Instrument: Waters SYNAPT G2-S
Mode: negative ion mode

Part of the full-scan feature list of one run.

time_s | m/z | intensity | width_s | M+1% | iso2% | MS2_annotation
124 | 259.081 | 1.6e3 | 25 | - | - |
128 | 188.986 | 1.5e6 | 21 | - | - |
128 | 109.029 | 1.9e5 | 17 | - | - |
128 | 305.033 | 1.1e5 | 17 | - | - |
128 | 371.098 | 9.0e4 | 17 | 17 | - |
128 | 303.018 | 7.0e4 | 17 | - | - |
128 | 223.061 | 4.2e4 | 21 | - | - |
128 | 211.061 | 3.2e4 | 17 | - | - |
128 | 121.029 | 2.9e4 | 21 | - | - |
128 | 151.040 | 2.0e4 | 17 | 7 | - |
128 | 393.080 | 1.6e4 | 17 | - | - |
128 | 317.033 | 1.5e4 | 13 | - | - |
128 | 543.134 | 8.3e3 | 25 | - | - |
128 | 137.061 | 8.1e3 | 17 | - | - |
128 | 261.044 | 7.3e3 | 17 | - | - |
128 | 387.129 | 6.9e3 | 21 | - | - |
128 | 347.099 | 6.1e3 | 16 | - | - |
128 | 149.061 | 5.8e3 | 41 | - | - |
128 | 327.071 | 5.4e3 | 21 | - | - |
128 | 225.077 | 5.2e3 | 29 | - | - |
128 | 217.017 | 5.0e3 | 17 | - | - |
128 | 108.021 | 4.6e3 | 37 | - | - |
128 | 401.144 | 4.3e3 | 33 | - | - |
128 | 291.053 | 2.1e3 | 22 | - | - |
128 | 306.102 | 2.0e3 | 41 | - | - |
132 | 261.007 | 6.0e5 | 17 | 8 | 3 |
132 | 273.007 | 1.6e5 | 17 | - | - |
132 | 193.051 | 4.1e4 | 17 | - | - |
132 | 181.050 | 3.0e4 | 21 | 8 | - |
132 | 242.997 | 2.6e4 | 17 | - | - |
132 | 247.028 | 2.2e4 | 21 | - | - |
132 | 163.040 | 1.1e4 | 17 | - | - |
132 | 304.086 | 8.8e3 | 12 | - | - |
132 | 134.037 | 5.9e3 | 29 | - | - |
132 | 179.034 | 5.5e3 | 17 | - | - |
132 | 347.089 | 5.3e3 | 25 | - | - |
132 | 293.123 | 5.2e3 | 13 | - | - |
132 | 213.077 | 4.1e3 | 17 | - | - |
132 | 215.092 | 4.0e3 | 22 | - | - |
132 | 417.176 | 4.0e3 | 24 | - | - |
132 | 525.123 | 3.8e3 | 21 | - | - |
132 | 445.207 | 3.0e3 | 74 | - | - |
132 | 199.097 | 2.9e3 | 46 | - | - |
132 | 355.103 | 2.7e3 | 37 | - | - |
132 | 119.051 | 2.7e3 | 21 | - | - |
132 | 153.056 | 2.6e3 | 45 | - | - |
132 | 339.072 | 2.5e3 | 21 | - | - |
132 | 333.118 | 2.3e3 | 33 | - | - |
132 | 341.034 | 2.1e3 | 29 | - | - |
137 | 369.082 | 5.6e4 | 17 | - | - |
137 | 357.119 | 3.8e4 | 17 | - | - |
137 | 369.028 | 3.3e4 | 21 | - | - |
137 | 359.134 | 1.5e4 | 29 | 20 | - |
137 | 405.212 | 1.2e4 | 21 | - | - |
137 | 252.088 | 9.5e3 | 25 | - | - |
137 | 385.113 | 5.5e3 | 17 | - | - |
137 | 409.154 | 5.3e3 | 17 | - | - |
137 | 153.019 | 4.8e3 | 24 | - | - |
137 | 425.106 | 4.7e3 | 21 | - | - |
137 | 429.138 | 4.5e3 | 21 | - | - |
137 | 399.128 | 3.9e3 | 17 | - | - |
137 | 181.087 | 2.8e3 | 37 | - | - |
137 | 459.059 | 1.9e3 | 21 | - | - |
141 | 212.003 | 3.8e6 | 17 | - | - |
141 | 275.023 | 4.6e5 | 17 | - | - | C10H11O7S-
141 | 218.997 | 2.7e5 | 17 | - | - | C7H7O6S-
141 | 203.002 | 5.5e4 | 13 | - | - |
141 | 377.145 | 1.9e4 | 17 | - | - |
141 | 195.066 | 1.4e4 | 17 | - | - |
141 | 245.012 | 1.3e4 | 17 | - | - |
141 | 383.097 | 1.2e4 | 17 | 17 | - |
141 | 161.025 | 6.0e3 | 25 | - | - |
141 | 135.045 | 5.4e3 | 29 | - | - |
141 | 270.992 | 4.7e3 | 29 | - | - |
141 | 191.035 | 2.3e3 | 29 | - | - |
145 | 179.054 | 2.3e5 | 24 | - | - |
145 | 263.104 | 1.5e5 | 12 | - | - |
145 | 250.072 | 8.0e4 | 21 | - | - |
145 | 383.044 | 4.8e4 | 16 | - | - |
145 | 145.062 | 3.9e4 | 16 | - | - |
145 | 289.038 | 2.0e4 | 20 | - | - |
145 | 206.082 | 1.4e4 | 24 | - | - |
145 | 127.051 | 4.4e3 | 25 | - | - |
145 | 403.161 | 4.4e3 | 37 | - | - |
145 | 309.106 | 4.1e3 | 16 | - | - |
145 | 361.113 | 4.0e3 | 25 | - | - |
145 | 443.191 | 3.4e3 | 42 | - | - |
145 | 305.106 | 2.9e3 | 20 | - | - |
145 | 469.133 | 2.6e3 | 21 | - | - |
145 | 299.023 | 2.0e3 | 24 | - | - |
145 | 175.039 | 2.0e3 | 17 | - | - |
145 | 307.121 | 1.6e3 | 42 | - | - |
149 | 287.023 | 2.8e6 | 12 | 10 | - |
149 | 207.066 | 1.5e5 | 17 | - | - | C11H11O4-
149 | 163.076 | 5.6e4 | 17 | - | - |
149 | 241.119 | 4.7e4 | 25 | 12 | - | C11H17N2O4-
149 | 373.113 | 4.0e4 | 12 | 16 | - |
149 | 258.992 | 1.3e4 | 20 | - | - |
149 | 395.095 | 9.2e3 | 17 | - | - |
149 | 239.092 | 8.3e3 | 20 | - | - |
149 | 335.134 | 5.3e3 | 20 | - | - |
149 | 371.133 | 4.7e3 | 25 | - | - |
149 | 525.125 | 4.2e3 | 20 | - | - |
149 | 197.082 | 2.9e3 | 20 | - | - |
149 | 382.094 | 2.1e3 | 24 | - | - |
153 | 230.012 | 3.0e4 | 32 | - | - |
153 | 347.171 | 2.8e4 | 24 | - | - |
153 | 401.181 | 2.4e4 | 32 | 18 | - |
153 | 415.032 | 1.3e4 | 16 | - | - |
153 | 393.049 | 1.2e4 | 12 | - | - |
153 | 259.119 | 6.1e3 | 20 | - | - |
153 | 369.117 | 2.3e3 | 37 | - | - |
153 | 197.129 | 2.1e3 | 24 | - | - |
157 | 193.035 | 3.2e4 | 17 | - | - |
157 | 259.028 | 2.1e4 | 17 | - | - |
157 | 367.103 | 2.0e4 | 20 | - | - |
157 | 257.012 | 1.6e4 | 17 | - | - |
157 | 299.077 | 7.7e3 | 25 | - | - |
157 | 177.056 | 5.8e3 | 20 | - | - |
157 | 370.060 | 4.5e3 | 32 | - | - |
157 | 439.123 | 3.6e3 | 25 | 25 | - |
157 | 215.092 | 3.4e3 | 20 | - | - |
157 | 455.154 | 2.5e3 | 20 | - | - |
157 | 131.036 | 2.4e3 | 25 | - | - |
157 | 435.090 | 2.0e3 | 42 | - | - |
161 | 208.061 | 6.1e4 | 17 | - | - |
161 | 201.113 | 3.4e4 | 17 | - | - |
161 | 387.165 | 2.8e4 | 17 | - | - |
161 | 343.139 | 1.4e4 | 17 | 19 | - |
161 | 193.050 | 8.2e3 | 42 | - | - |
161 | 130.087 | 7.7e3 | 17 | - | - |
161 | 192.066 | 7.7e3 | 32 | - | - |
161 | 368.080 | 6.4e3 | 22 | - | - |
161 | 347.134 | 4.4e3 | 17 | - | - |
161 | 285.007 | 2.2e3 | 46 | - | - |
161 | 331.103 | 2.1e3 | 25 | - | - |
161 | 411.128 | 1.8e3 | 20 | - | - |
161 | 405.175 | 1.7e3 | 24 | - | - |
161 | 469.169 | 1.6e3 | 20 | - | - |
166 | 203.002 | 3.5e5 | 13 | - | - |
166 | 345.155 | 6.1e4 | 17 | - | - |
166 | 123.045 | 3.7e4 | 17 | - | - |
166 | 350.088 | 3.3e4 | 17 | - | - |
166 | 349.150 | 5.7e3 | 20 | - | - |
166 | 413.143 | 5.6e3 | 12 | - | - |
166 | 157.087 | 4.7e3 | 24 | - | - |
166 | 421.171 | 3.5e3 | 25 | - | - |
166 | 205.049 | 2.4e3 | 32 | - | - |
169 | 372.112 | 2.3e5 | 13 | 16 | - |
169 | 331.122 | 1.8e5 | 13 | - | - |
169 | 427.197 | 3.2e4 | 12 | 25 | - |
169 | 399.165 | 1.4e4 | 41 | - | - |
169 | 333.120 | 1.0e4 | 20 | - | - |
169 | 341.124 | 9.2e3 | 29 | - | - |
169 | 243.123 | 8.1e3 | 17 | - | - |
169 | 363.129 | 8.0e3 | 17 | - | - |
169 | 495.184 | 3.5e3 | 29 | 25 | - |
169 | 265.105 | 2.9e3 | 29 | - | - |
169 | 385.112 | 2.9e3 | 20 | - | - |
169 | 151.040 | 2.5e3 | 17 | - | - |
169 | 409.113 | 2.3e3 | 54 | - | - |
169 | 467.153 | 2.2e3 | 29 | - | - |
169 | 386.126 | 2.0e3 | 20 | - | - |
169 | 431.191 | 1.9e3 | 20 | - | - |
174 | 187.007 | 5.0e6 | 12 | - | - |
174 | 107.050 | 3.4e5 | 12 | - | - | C7H7O-
174 | 245.049 | 2.9e4 | 15 | 13 | - |
174 | 173.082 | 4.7e3 | 25 | - | - |
174 | 527.248 | 1.7e3 | 54 | - | - |
178 | 495.223 | 1.1e5 | 29 | - | - |
178 | 195.066 | 3.1e4 | 17 | - | - |
178 | 273.007 | 2.6e4 | 12 | - | - | C10H9O7S-
178 | 225.077 | 1.1e4 | 24 | - | - |
178 | 150.056 | 8.0e3 | 36 | - | - |
178 | 254.995 | 1.9e3 | 17 | - | - |
178 | 405.048 | 1.8e3 | 12 | - | - |
181 | 203.002 | 5.2e4 | 12 | - | - | C7H7O5S-
181 | 123.045 | 7.8e3 | 12 | - | - |
181 | 227.129 | 2.5e3 | 24 | - | - |
181 | 183.103 | 2.0e3 | 54 | - | - |
181 | 429.176 | 1.9e3 | 49 | - | - |
186 | 375.129 | 2.7e4 | 17 | - | - |
186 | 255.135 | 2.5e4 | 12 | - | - |
186 | 401.143 | 2.2e4 | 25 | - | - |
186 | 368.081 | 1.3e4 | 24 | - | - |
186 | 403.197 | 1.1e4 | 17 | 18 | - |
186 | 397.112 | 8.2e3 | 17 | 20 | - |
186 | 447.222 | 8.0e3 | 17 | - | - |
186 | 145.062 | 6.3e3 | 25 | - | - |
186 | 429.212 | 6.0e3 | 52 | 25 | - |
186 | 165.056 | 5.2e3 | 17 | - | - |
186 | 383.097 | 2.9e3 | 17 | - | - |
186 | 231.124 | 2.9e3 | 33 | - | - |
186 | 221.080 | 1.7e3 | 49 | - | - |
190 | 207.064 | 3.1e4 | 20 | - | - |
190 | 283.028 | 1.6e4 | 17 | - | - |
190 | 401.181 | 8.6e3 | 29 | 26 | - |
190 | 431.227 | 7.0e3 | 17 | 25 | - |
190 | 343.103 | 5.0e3 | 37 | - | - |
190 | 333.061 | 4.1e3 | 24 | - | - |
190 | 206.082 | 3.9e3 | 17 | - | - |
190 | 343.139 | 3.8e3 | 17 | - | - |
190 | 445.171 | 3.2e3 | 21 | - | - |
190 | 481.132 | 3.1e3 | 32 | - | - |
190 | 203.071 | 2.6e3 | 29 | - | - |
190 | 329.125 | 1.7e3 | 17 | - | - |
194 | 372.112 | 3.3e4 | 17 | - | - |
194 | 497.239 | 1.6e4 | 29 | - | - |
194 | 478.171 | 1.1e4 | 28 | - | - |
194 | 399.166 | 8.2e3 | 21 | - | - |
194 | 267.135 | 5.6e3 | 20 | 16 | - |
194 | 357.119 | 5.6e3 | 21 | - | - |
194 | 239.091 | 4.4e3 | 20 | - | - |
194 | 162.023 | 2.6e3 | 20 | - | - |
194 | 299.023 | 2.5e3 | 21 | - | - |
194 | 285.007 | 2.1e3 | 17 | - | - |
194 | 397.150 | 2.1e3 | 33 | - | - |
194 | 181.087 | 2.1e3 | 25 | - | - |
194 | 437.108 | 1.6e3 | 32 | - | - |
198 | 212.002 | 8.9e3 | 13 | - | - |
198 | 229.018 | 8.4e3 | 25 | - | - |
198 | 341.124 | 3.9e3 | 12 | - | - |
198 | 393.118 | 2.4e3 | 28 | - | - |
198 | 381.118 | 2.4e3 | 25 | - | - |
198 | 259.028 | 1.7e3 | 28 | - | - |
198 | 415.124 | 1.6e3 | 25 | - | - |
203 | 439.160 | 4.1e4 | 12 | 20 | - |
203 | 363.165 | 8.5e3 | 33 | 21 | - |
203 | 461.142 | 4.4e3 | 15 | 21 | - |
203 | 507.147 | 3.5e3 | 12 | - | - |
203 | 441.175 | 3.0e3 | 20 | 30 | - |
203 | 495.222 | 2.8e3 | 20 | - | - |
203 | 285.134 | 2.2e3 | 15 | - | - |
203 | 405.175 | 1.6e3 | 15 | - | - |
206 | 204.066 | 1.3e4 | 12 | - | - |
206 | 335.152 | 4.5e3 | 28 | - | - |
206 | 425.142 | 3.1e3 | 28 | - | - |
206 | 275.023 | 2.1e3 | 17 | - | - |
206 | 299.161 | 2.0e3 | 25 | - | - |
206 | 497.189 | 1.5e3 | 17 | 44 | - |
210 | 449.202 | 1.7e4 | 15 | - | - |
210 | 403.160 | 1.1e4 | 24 | 21 | - |
210 | 361.150 | 8.0e3 | 45 | - | - |
210 | 303.108 | 6.9e3 | 28 | - | - |
210 | 255.135 | 5.5e3 | 15 | - | - |
210 | 371.095 | 5.3e3 | 25 | - | - |
210 | 471.184 | 4.7e3 | 15 | - | - |
210 | 327.108 | 4.2e3 | 45 | - | - |
210 | 383.133 | 3.8e3 | 40 | - | - |
210 | 393.064 | 3.6e3 | 24 | - | - |
210 | 453.174 | 2.9e3 | 15 | - | - |
210 | 447.186 | 2.7e3 | 20 | - | - |
210 | 481.132 | 2.6e3 | 15 | - | - |
210 | 313.037 | 1.7e3 | 20 | - | - |
210 | 460.153 | 1.7e3 | 28 | - | - |
215 | 197.082 | 2.5e4 | 13 | - | - |
215 | 219.064 | 2.0e4 | 17 | 10 | - |
215 | 153.092 | 6.6e3 | 20 | - | - |
215 | 425.181 | 4.1e3 | 17 | 21 | - |
215 | 385.149 | 4.1e3 | 20 | - | - |
215 | 287.051 | 2.6e3 | 20 | - | - |
218 | 387.202 | 1.3e4 | 17 | 23 | - |
218 | 245.139 | 2.5e3 | 28 | - | - |
218 | 455.189 | 2.3e3 | 17 | - | - |
218 | 427.123 | 1.8e3 | 13 | - | - |
223 | 207.064 | 7.0e3 | 20 | - | - |
223 | 243.124 | 4.4e3 | 17 | - | - |
223 | 141.092 | 2.6e3 | 25 | - | - |
223 | 273.007 | 2.5e3 | 17 | - | - |
223 | 383.097 | 2.5e3 | 25 | - | - |
223 | 275.051 | 1.7e3 | 17 | - | - |
223 | 265.106 | 1.6e3 | 17 | - | - |
226 | 313.092 | 1.0e4 | 28 | 17 | - |
226 | 367.103 | 7.1e3 | 20 | - | - |
226 | 343.139 | 5.7e3 | 17 | 24 | - |
226 | 399.165 | 4.7e3 | 25 | 19 | - |
226 | 193.050 | 4.6e3 | 13 | - | - |
226 | 335.074 | 4.2e3 | 28 | - | - |
231 | 325.092 | 1.7e4 | 28 | - | - |
231 | 383.170 | 7.6e3 | 17 | - | - |
231 | 447.222 | 5.8e3 | 15 | 31 | - |
231 | 193.035 | 4.0e3 | 15 | - | - |
231 | 451.158 | 2.8e3 | 17 | - | - |
231 | 394.095 | 2.7e3 | 12 | - | - |
231 | 335.135 | 2.0e3 | 15 | - | - |
235 | 385.169 | 4.8e4 | 17 | - | - |
235 | 459.150 | 1.7e4 | 17 | 20 | 5 |
235 | 481.131 | 7.0e3 | 17 | - | - |
235 | 263.090 | 5.7e3 | 20 | - | - |
235 | 241.108 | 4.8e3 | 20 | - | - |
235 | 197.118 | 3.8e3 | 28 | - | - |
235 | 377.145 | 2.5e3 | 17 | 14 | - |
235 | 473.129 | 2.1e3 | 20 | 31 | - |
235 | 399.128 | 2.0e3 | 45 | - | - |
235 | 387.164 | 1.9e3 | 20 | - | - |
238 | 359.134 | 4.1e4 | 15 | 16 | - |
238 | 183.102 | 2.1e4 | 15 | - | - |
238 | 427.121 | 1.8e4 | 15 | - | - |
238 | 175.025 | 1.2e4 | 15 | - | - |
238 | 457.133 | 6.3e3 | 28 | - | - |
238 | 495.110 | 3.9e3 | 15 | - | - |
238 | 479.116 | 2.3e3 | 25 | - | - |
238 | 245.139 | 1.7e3 | 20 | - | - |
243 | 425.144 | 2.2e4 | 17 | - | - |
243 | 447.126 | 7.5e3 | 25 | - | - |
243 | 201.022 | 3.5e3 | 37 | - | - |
246 | 401.181 | 2.5e3 | 20 | 29 | - |
251 | 265.107 | 2.8e3 | 21 | - | - |
251 | 528.117 | 1.9e3 | 17 | - | - |
251 | 242.997 | 1.8e3 | 32 | - | - |
255 | 361.149 | 6.5e3 | 17 | - | - |
255 | 447.186 | 2.9e3 | 20 | - | - |
255 | 355.049 | 2.3e3 | 25 | - | - |
255 | 540.212 | 2.2e3 | 20 | - | - |
255 | 297.043 | 1.7e3 | 20 | - | - |
259 | 345.155 | 1.3e5 | 20 | 15 | 2 |
259 | 485.165 | 6.7e4 | 12 | - | - |
259 | 187.097 | 1.9e4 | 20 | 9 | - | C9H15O4-
259 | 413.142 | 1.8e4 | 20 | 17 | - |
259 | 209.079 | 1.2e4 | 15 | 10 | - |
259 | 532.148 | 9.3e3 | 15 | - | - |
259 | 277.066 | 1.7e3 | 20 | - | - |
259 | 539.249 | 1.6e3 | 28 | - | - |
263 | 427.197 | 6.9e3 | 20 | 26 | - |
263 | 449.202 | 3.1e3 | 25 | 24 | - |
263 | 433.207 | 2.5e3 | 17 | - | - |
263 | 519.150 | 2.1e3 | 20 | - | - |
263 | 495.185 | 1.7e3 | 17 | - | - |
266 | 373.149 | 4.4e3 | 15 | - | - |
266 | 396.111 | 3.8e3 | 37 | - | - |
266 | 370.132 | 2.9e3 | 15 | - | - |
266 | 130.966 | 1.8e3 | 89 | - | - |
271 | 337.138 | 2.5e4 | 17 | - | - | C14H22N2NaO6-
271 | 127.051 | 4.4e3 | 13 | - | - |
271 | 243.124 | 4.4e3 | 20 | - | - |
271 | 405.125 | 2.9e3 | 12 | - | - |
271 | 481.244 | 2.3e3 | 32 | - | - |
271 | 473.111 | 2.0e3 | 33 | - | - |
271 | 389.144 | 2.0e3 | 17 | - | - |
275 | 345.155 | 2.6e6 | 12 | 15 | 2 |
275 | 269.150 | 4.6e5 | 13 | 11 | 1 |
275 | 413.142 | 8.4e4 | 12 | 17 | - |
275 | 637.294 | 5.6e4 | 25 | - | - |
275 | 361.150 | 1.1e4 | 17 | - | - |
275 | 251.140 | 9.2e3 | 13 | - | - |
275 | 445.079 | 8.4e3 | 12 | - | - |
275 | 145.062 | 8.1e3 | 13 | - | - |
275 | 444.072 | 4.3e3 | 17 | - | - |
275 | 411.202 | 3.0e3 | 17 | 24 | - |
275 | 327.145 | 2.9e3 | 20 | - | - |
275 | 285.134 | 2.7e3 | 20 | - | - |
275 | 375.165 | 2.0e3 | 17 | - | - |
280 | 405.176 | 1.8e5 | 21 | 17 | - |
280 | 427.158 | 2.4e4 | 13 | - | - |
280 | 485.165 | 1.3e4 | 21 | - | - |
280 | 368.080 | 5.7e3 | 20 | - | - |
280 | 231.033 | 4.6e3 | 13 | - | - |
280 | 445.206 | 2.3e3 | 17 | - | - |
280 | 429.169 | 1.7e3 | 20 | - | - |
280 | 227.129 | 1.6e3 | 25 | - | - |
283 | 425.144 | 7.7e3 | 25 | - | - |
283 | 201.022 | 5.2e3 | 20 | - | - |
283 | 429.212 | 4.2e3 | 25 | - | - |
283 | 385.168 | 3.1e3 | 20 | - | - |
283 | 425.182 | 1.7e3 | 20 | - | - |
288 | 319.191 | 2.1e4 | 24 | - | - |
288 | 217.018 | 9.8e3 | 15 | 9 | - |
288 | 385.149 | 2.9e3 | 44 | 22 | - |
291 | 363.165 | 3.8e3 | 20 | - | - |
291 | 383.170 | 2.8e3 | 37 | - | - |
291 | 201.113 | 2.6e3 | 20 | - | - |
291 | 521.187 | 2.1e3 | 28 | - | - |
291 | 475.112 | 1.9e3 | 20 | - | - |
295 | 345.155 | 1.0e6 | 12 | 14 | - |
295 | 413.142 | 9.5e4 | 12 | 17 | - |
295 | 481.130 | 1.2e4 | 12 | 20 | - |
295 | 549.116 | 6.2e3 | 15 | 20 | - |
295 | 445.079 | 5.3e3 | 12 | - | - |
295 | 429.110 | 4.9e3 | 33 | - | - |
295 | 403.113 | 3.4e3 | 24 | - | - |
295 | 617.104 | 3.1e3 | 25 | - | - |
295 | 490.077 | 3.1e3 | 37 | - | - |
300 | 329.069 | 2.9e3 | 13 | - | - |
300 | 411.073 | 2.2e3 | 12 | - | - |
303 | 338.070 | 1.4e4 | 12 | - | - |
308 | 398.127 | 5.6e3 | 17 | 24 | - |
308 | 513.233 | 5.0e3 | 17 | - | - |
308 | 174.956 | 5.0e3 | 93 | - | - |
308 | 258.113 | 2.8e3 | 12 | - | - |
308 | 381.137 | 2.8e3 | 12 | - | - |
308 | 389.144 | 1.7e3 | 12 | - | - |
311 | 345.155 | 1.2e5 | 16 | 15 | 2 |
311 | 413.142 | 1.6e4 | 16 | 21 | - | C17H26NaO10-
311 | 243.124 | 1.3e4 | 16 | - | - |
311 | 229.017 | 8.5e3 | 25 | - | - | C9H9O5S-
311 | 361.150 | 6.4e3 | 16 | 13 | - |
311 | 425.181 | 5.1e3 | 16 | 24 | - |
311 | 451.179 | 4.5e3 | 20 | - | - |
311 | 481.129 | 2.9e3 | 16 | - | - |
311 | 433.207 | 2.8e3 | 16 | 40 | - |
